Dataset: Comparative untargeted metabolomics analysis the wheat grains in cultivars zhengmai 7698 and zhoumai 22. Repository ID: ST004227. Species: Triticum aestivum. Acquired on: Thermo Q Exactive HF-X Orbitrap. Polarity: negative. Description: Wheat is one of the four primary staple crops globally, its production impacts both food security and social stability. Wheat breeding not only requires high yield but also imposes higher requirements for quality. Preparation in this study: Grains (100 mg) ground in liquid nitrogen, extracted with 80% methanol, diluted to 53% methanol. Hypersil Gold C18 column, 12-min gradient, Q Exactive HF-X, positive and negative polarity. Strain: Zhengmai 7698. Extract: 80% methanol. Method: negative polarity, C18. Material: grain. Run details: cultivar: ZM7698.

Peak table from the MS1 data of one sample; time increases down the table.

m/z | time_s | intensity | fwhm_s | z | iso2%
401.3424 | 548 | 4.1e6 | 14 | 1 | -
594.3027 | 548 | 2.0e6 | 5 | - | -
501.2239 | 548 | 1.4e6 | 5 | - | -
433.2359 | 548 | 7.8e6 | 7 | 1 | -
339.2151 | 548 | 5.8e6 | 4 | 1 | -
469.2570 | 550 | 2.9e6 | 5 | 1 | -
367.2157 | 550 | 1.8e6 | 6 | - | -
459.2963 | 550 | 3.4e6 | 7 | 1 | -
790.5605 | 550 | 1.2e6 | 4 | 1 | -
758.2644 | 550 | 1.2e6 | 10 | - | -
1481.8653 | 550 | 1.1e6 | 8 | - | -
1348.9075 | 551 | 3.3e6 | 5 | 1 | -
572.2966 | 551 | 3.0e6 | 8 | 1 | -
1413.8783 | 551 | 2.6e6 | 8 | 1 | 60
537.3278 | 551 | 2.2e6 | 4 | - | -
505.2577 | 551 | 6.4e6 | 5 | 1 | -
224.0688 | 551 | 2.4e6 | 6 | - | -
608.3575 | 551 | 1.9e6 | 5 | 1 | -
630.3085 | 551 | 1.8e6 | 7 | 1 | -
120.4073 | 551 | 1.7e6 | 4 | - | -
141.0821 | 551 | 1.6e6 | 6 | - | -
694.2884 | 551 | 1.4e6 | 7 | - | -
459.2520 | 551 | 1.3e6 | 5 | - | -
141.0857 | 551 | 1.3e6 | 6 | - | -
664.2802 | 551 | 1.2e6 | 7 | - | -
1023.6415 | 551 | 1.1e6 | 5 | 1 | -
343.1890 | 551 | 1.0e6 | 5 | - | -
120.5189 | 551 | 1.0e6 | 4 | - | -
121.0283 | 552 | 6.9e6 | 3 | - | -
1233.8389 | 552 | 2.4e6 | 6 | 1 | -
1114.6212 | 552 | 2.2e6 | 5 | 1 | 21
771.5095 | 552 | 1.2e6 | 73 | - | -
563.6359 | 552 | 1.0e6 | 4 | - | -
1287.6239 | 553 | 7.6e6 | 6 | 1 | 28
165.0400 | 553 | 5.6e6 | 15 | - | -
149.0085 | 553 | 3.6e6 | 15 | - | -
225.0072 | 553 | 3.4e6 | 5 | - | -
564.5892 | 553 | 3.0e6 | 3 | 1 | -
297.0469 | 553 | 1.9e6 | 6 | - | -
221.6372 | 553 | 1.7e6 | 3 | - | -
531.3170 | 553 | 1.6e6 | 5 | - | -
767.4876 | 553 | 1.5e6 | 13 | 1 | -
447.0637 | 553 | 1.5e6 | 5 | - | -
504.5278 | 553 | 1.4e6 | 3 | - | -
240.0584 | 553 | 1.4e6 | 3 | - | -
762.2757 | 553 | 1.3e6 | 8 | 1 | -
830.2644 | 553 | 1.3e6 | 9 | 1 | -
300.9915 | 553 | 1.1e6 | 9 | - | -
816.6212 | 553 | 6.6e6 | 12 | - | -
769.2970 | 553 | 6.5e6 | 8 | 1 | -
1355.6112 | 553 | 4.6e6 | 6 | 1 | 29
350.2699 | 553 | 4.0e6 | 4 | - | -
663.2767 | 553 | 4.0e6 | 7 | - | -
1423.5987 | 553 | 3.5e6 | 5 | 1 | 29
313.0784 | 553 | 3.3e6 | 5 | - | -
224.0269 | 553 | 3.0e6 | 5 | - | -
299.0260 | 553 | 3.0e6 | 7 | 1 | -
373.0449 | 553 | 2.6e6 | 5 | 1 | -
717.5258 | 553 | 2.1e6 | 37 | - | -
275.2017 | 553 | 1.7e6 | 7 | - | -
605.3547 | 553 | 1.5e6 | 5 | - | -
1491.5848 | 553 | 1.4e6 | 7 | 1 | -
581.1404 | 553 | 1.3e6 | 4 | 1 | -
415.2257 | 553 | 1.2e6 | 9 | - | -
635.3267 | 553 | 1.2e6 | 6 | - | -
563.3807 | 553 | 1.2e6 | 4 | - | -
898.2511 | 553 | 1.2e6 | 9 | - | -
684.5060 | 553 | 1.2e6 | 8 | 1 | -
731.2641 | 553 | 1.2e6 | 7 | - | -
564.3986 | 553 | 2.9e6 | 7 | - | -
622.2897 | 553 | 2.7e6 | 7 | 1 | 32
1108.2297 | 553 | 2.6e6 | 8 | - | -
157.0109 | 553 | 2.5e6 | 213 | - | -
1000.7378 | 553 | 2.5e6 | 16 | - | -
564.5636 | 553 | 2.2e6 | 4 | - | -
225.0247 | 553 | 2.1e6 | 8 | - | -
690.2766 | 553 | 1.5e6 | 8 | - | -
725.3970 | 554 | 6.5e6 | 4 | 1 | 12
679.3912 | 554 | 4.8e6 | 5 | 1 | -
221.6416 | 554 | 1.7e6 | 11 | - | -
793.3850 | 554 | 1.4e6 | 4 | - | -
972.2552 | 555 | 5.8e6 | 10 | 1 | 14
473.3273 | 555 | 1.2e6 | 7 | - | -
714.5498 | 555 | 3.0e6 | 13 | 1 | -
621.4372 | 555 | 1.8e6 | 8 | - | -
455.3166 | 555 | 1.7e6 | 6 | 1 | -
1040.2425 | 556 | 4.5e6 | 10 | 1 | 12
817.6247 | 556 | 3.5e6 | 13 | 1 | -
453.2012 | 556 | 2.9e6 | 8 | 1 | -
654.6044 | 556 | 2.6e6 | 13 | 1 | -
606.5108 | 556 | 2.3e6 | 13 | 1 | -
951.5265 | 556 | 2.2e6 | 8 | 1 | -
1176.2170 | 556 | 1.8e6 | 11 | 1 | -
760.5580 | 556 | 1.4e6 | 13 | - | -
1109.2334 | 556 | 1.2e6 | 11 | - | -
391.3218 | 556 | 1.1e6 | 8 | - | -
469.3322 | 556 | 2.7e6 | 4 | 1 | -
395.2914 | 556 | 2.3e6 | 4 | - | -
666.6045 | 556 | 1.1e6 | 17 | - | -
1026.6052 | 557 | 2.6e6 | 5 | 1 | -
